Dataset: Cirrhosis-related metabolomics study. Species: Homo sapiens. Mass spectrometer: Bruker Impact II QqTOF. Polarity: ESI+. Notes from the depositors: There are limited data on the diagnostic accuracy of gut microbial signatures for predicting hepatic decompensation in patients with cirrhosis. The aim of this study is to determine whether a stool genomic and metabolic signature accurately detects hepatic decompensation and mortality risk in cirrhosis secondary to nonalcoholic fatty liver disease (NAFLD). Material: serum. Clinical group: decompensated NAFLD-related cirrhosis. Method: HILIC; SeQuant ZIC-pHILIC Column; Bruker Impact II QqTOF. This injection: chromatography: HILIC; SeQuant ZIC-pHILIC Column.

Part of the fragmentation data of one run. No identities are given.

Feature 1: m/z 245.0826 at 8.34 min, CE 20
Tall [25-100%]: 118.090
Medium [5-25%]: 120.048 125.038 155.049 163.053 167.050 179.051 191.050 209.060
Short [0-5%]: 82.032 86.100 96.047 100.044 126.041 139.055 148.043

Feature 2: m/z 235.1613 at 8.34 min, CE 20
Tall [25-100%]: 118.090
Medium [5-25%]: 119.093

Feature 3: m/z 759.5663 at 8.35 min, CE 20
Tall [25-100%]: 184.078
Medium [5-25%]: 475.179

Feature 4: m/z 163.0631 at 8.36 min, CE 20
Tall [25-100%]: 120.084

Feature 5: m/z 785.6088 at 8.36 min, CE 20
Tall [25-100%]: 184.078 785.598
Medium [5-25%]: 783.576

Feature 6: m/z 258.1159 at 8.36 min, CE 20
Tall [25-100%]: 84.048 130.090 144.106

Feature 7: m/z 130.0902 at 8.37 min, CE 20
Tall [25-100%]: 84.084
Medium [5-25%]: 130.091
Short [0-5%]: 67.057 85.087

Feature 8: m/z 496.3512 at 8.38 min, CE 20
Tall [25-100%]: 104.111 184.078 496.347
Medium [5-25%]: 478.333
Short [0-5%]: 86.100 105.114 185.081 258.117 494.334

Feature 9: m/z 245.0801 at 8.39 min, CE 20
Tall [25-100%]: 118.090
Medium [5-25%]: 82.031 125.039 155.049 209.060

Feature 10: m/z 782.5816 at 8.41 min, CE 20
Tall [25-100%]: 184.078 782.583

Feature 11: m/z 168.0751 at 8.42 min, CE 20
Tall [25-100%]: 120.084

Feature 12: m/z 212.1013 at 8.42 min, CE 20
Tall [25-100%]: 212.102

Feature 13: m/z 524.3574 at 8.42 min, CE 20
Tall [25-100%]: 104.111 184.077 522.362

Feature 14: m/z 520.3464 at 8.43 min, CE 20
Tall [25-100%]: 104.110 184.078 520.348

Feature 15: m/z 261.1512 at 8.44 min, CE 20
Tall [25-100%]: 84.047 86.099

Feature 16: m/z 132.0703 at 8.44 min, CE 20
Tall [25-100%]: 84.084
Medium [5-25%]: 85.087 130.091
Short [0-5%]: 67.057

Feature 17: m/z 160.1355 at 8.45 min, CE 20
Tall [25-100%]: 114.131

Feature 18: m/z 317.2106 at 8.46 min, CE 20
Tall [25-100%]: 84.084 317.213
Medium [5-25%]: 130.090 254.181

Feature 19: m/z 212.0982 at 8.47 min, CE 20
Tall [25-100%]: 212.100

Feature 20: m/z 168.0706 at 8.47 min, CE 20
Tall [25-100%]: 120.085 168.073

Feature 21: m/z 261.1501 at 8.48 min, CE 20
Tall [25-100%]: 84.047 86.100 130.053 132.106

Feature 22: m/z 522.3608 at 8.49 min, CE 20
Tall [25-100%]: 104.110 184.078 520.347 522.363
Medium [5-25%]: 185.082

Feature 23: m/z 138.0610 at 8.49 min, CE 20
Tall [25-100%]: 138.059

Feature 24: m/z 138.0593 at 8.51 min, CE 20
Tall [25-100%]: 138.060
Medium [5-25%]: 92.052 94.069

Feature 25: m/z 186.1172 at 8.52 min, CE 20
Tall [25-100%]: 82.068 128.075

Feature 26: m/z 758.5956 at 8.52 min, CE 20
Tall [25-100%]: 184.077
Medium [5-25%]: 475.180

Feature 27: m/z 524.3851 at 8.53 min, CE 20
Tall [25-100%]: 104.111 184.078 522.361 524.378

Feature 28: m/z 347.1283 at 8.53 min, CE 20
Tall [25-100%]: 347.130

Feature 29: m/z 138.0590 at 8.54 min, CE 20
Tall [25-100%]: 138.059
Medium [5-25%]: 65.041 78.036 92.053 93.060 94.069 110.063

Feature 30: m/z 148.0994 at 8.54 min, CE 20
Tall [25-100%]: 148.101

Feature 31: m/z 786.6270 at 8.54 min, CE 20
Tall [25-100%]: 184.079 784.595

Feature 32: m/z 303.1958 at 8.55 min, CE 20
Tall [25-100%]: 70.068 125.038 303.196

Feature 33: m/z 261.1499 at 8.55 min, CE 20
Tall [25-100%]: 84.048 86.099 132.105
Medium [5-25%]: 130.055 244.123 261.149

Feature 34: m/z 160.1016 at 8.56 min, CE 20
Tall [25-100%]: 88.079 114.131 160.101

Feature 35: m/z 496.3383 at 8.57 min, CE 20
Tall [25-100%]: 104.110 184.078
Medium [5-25%]: 86.099 105.113 185.082 313.279 478.334
Short [0-5%]: 258.116

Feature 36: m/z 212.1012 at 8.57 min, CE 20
Tall [25-100%]: 212.101

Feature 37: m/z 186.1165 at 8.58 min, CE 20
Tall [25-100%]: 82.067 128.074

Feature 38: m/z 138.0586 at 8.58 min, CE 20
Tall [25-100%]: 138.059
Medium [5-25%]: 65.041 92.052 93.060 94.068 110.063
Short [0-5%]: 67.057 78.037 79.044 95.072 96.047

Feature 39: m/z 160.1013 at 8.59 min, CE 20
Tall [25-100%]: 88.079 160.101
Medium [5-25%]: 114.131

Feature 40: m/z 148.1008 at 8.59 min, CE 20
Tall [25-100%]: 104.075 148.101

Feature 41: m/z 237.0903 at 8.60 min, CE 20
Tall [25-100%]: 146.065

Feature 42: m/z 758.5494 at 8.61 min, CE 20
Tall [25-100%]: 184.078
Medium [5-25%]: 185.081 475.177

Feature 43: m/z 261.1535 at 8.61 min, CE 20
Tall [25-100%]: 84.047 86.100 132.106 261.151
Medium [5-25%]: 244.121

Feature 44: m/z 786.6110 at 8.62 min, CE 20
Tall [25-100%]: 184.078 784.590 786.609

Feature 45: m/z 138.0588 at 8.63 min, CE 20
Tall [25-100%]: 138.059
Medium [5-25%]: 92.052 94.068 110.064
Short [0-5%]: 65.041 67.057 78.036 79.044 93.060 95.071 96.047

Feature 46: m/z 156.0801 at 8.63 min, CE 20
Tall [25-100%]: 69.048 88.042 110.075 112.115

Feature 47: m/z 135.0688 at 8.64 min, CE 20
Tall [25-100%]: 65.041 92.053 94.068
Medium [5-25%]: 67.057 78.037 79.045 93.060 96.047 110.063

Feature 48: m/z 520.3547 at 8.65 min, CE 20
Tall [25-100%]: 104.111 184.078

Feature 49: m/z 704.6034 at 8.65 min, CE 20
Tall [25-100%]: 184.078
Medium [5-25%]: 185.082 702.577

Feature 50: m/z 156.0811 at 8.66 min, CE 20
Tall [25-100%]: 69.047 88.042 110.075
Medium [5-25%]: 70.031 81.049 112.115 156.081

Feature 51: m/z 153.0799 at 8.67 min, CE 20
Tall [25-100%]: 69.048 88.042 110.075
Medium [5-25%]: 83.064

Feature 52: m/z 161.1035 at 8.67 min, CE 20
Tall [25-100%]: 88.079 114.132
Medium [5-25%]: 161.104

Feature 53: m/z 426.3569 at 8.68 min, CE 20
Tall [25-100%]: 85.031 155.015 313.281 393.247 424.349

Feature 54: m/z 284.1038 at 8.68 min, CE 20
Tall [25-100%]: 152.061
Medium [5-25%]: 73.031 282.105

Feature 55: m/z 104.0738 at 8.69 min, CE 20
Tall [25-100%]: 104.074

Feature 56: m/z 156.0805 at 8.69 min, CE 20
Tall [25-100%]: 69.048 88.042 110.075
Medium [5-25%]: 70.031 81.047 83.063 93.049 111.077 156.081

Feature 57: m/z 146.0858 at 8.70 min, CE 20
Tall [25-100%]: 82.068 100.079 146.085
Medium [5-25%]: 102.059 102.095 144.106

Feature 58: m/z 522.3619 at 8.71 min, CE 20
Tall [25-100%]: 104.110 184.078 520.347 522.363

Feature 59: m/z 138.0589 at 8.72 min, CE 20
Tall [25-100%]: 94.068 138.059
Medium [5-25%]: 65.041 78.037 92.053 93.060 110.063
Short [0-5%]: 67.057 79.044 95.072 96.048

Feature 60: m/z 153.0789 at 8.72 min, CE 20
Tall [25-100%]: 69.047 88.042 110.075
Medium [5-25%]: 70.032 81.048 83.063
Short [0-5%]: 93.047

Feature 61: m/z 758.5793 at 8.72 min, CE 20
Tall [25-100%]: 184.077 758.581
Medium [5-25%]: 185.081 475.181

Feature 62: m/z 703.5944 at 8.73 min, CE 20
Tall [25-100%]: 184.078
Medium [5-25%]: 185.081 701.565

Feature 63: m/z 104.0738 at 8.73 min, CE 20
Tall [25-100%]: 104.074

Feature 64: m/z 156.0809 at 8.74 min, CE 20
Tall [25-100%]: 69.047 88.042 110.075
Medium [5-25%]: 70.031 81.048 83.064 111.078 156.081
Short [0-5%]: 70.051 93.049

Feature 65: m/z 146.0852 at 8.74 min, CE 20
Tall [25-100%]: 82.068 100.079 146.085
Medium [5-25%]: 102.095 144.107

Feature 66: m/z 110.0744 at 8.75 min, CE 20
Tall [25-100%]: 83.063 110.073

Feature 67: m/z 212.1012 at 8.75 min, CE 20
Tall [25-100%]: 212.100
Medium [5-25%]: 72.083 90.094 123.015

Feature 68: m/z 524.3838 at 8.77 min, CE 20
Tall [25-100%]: 104.110 184.078 522.364 524.379

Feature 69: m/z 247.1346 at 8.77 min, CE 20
Tall [25-100%]: 86.099 132.105 146.086

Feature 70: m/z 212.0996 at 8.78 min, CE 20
Tall [25-100%]: 212.100
Medium [5-25%]: 72.084 88.079 90.095 123.014

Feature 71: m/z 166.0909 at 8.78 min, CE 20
Tall [25-100%]: 103.058 120.085
Medium [5-25%]: 104.074 121.088

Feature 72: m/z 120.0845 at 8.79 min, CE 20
Tall [25-100%]: 118.090
Medium [5-25%]: 120.084

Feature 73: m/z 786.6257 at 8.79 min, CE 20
Tall [25-100%]: 184.078 784.594

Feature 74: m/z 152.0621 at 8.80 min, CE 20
Tall [25-100%]: 69.048 88.042 110.074
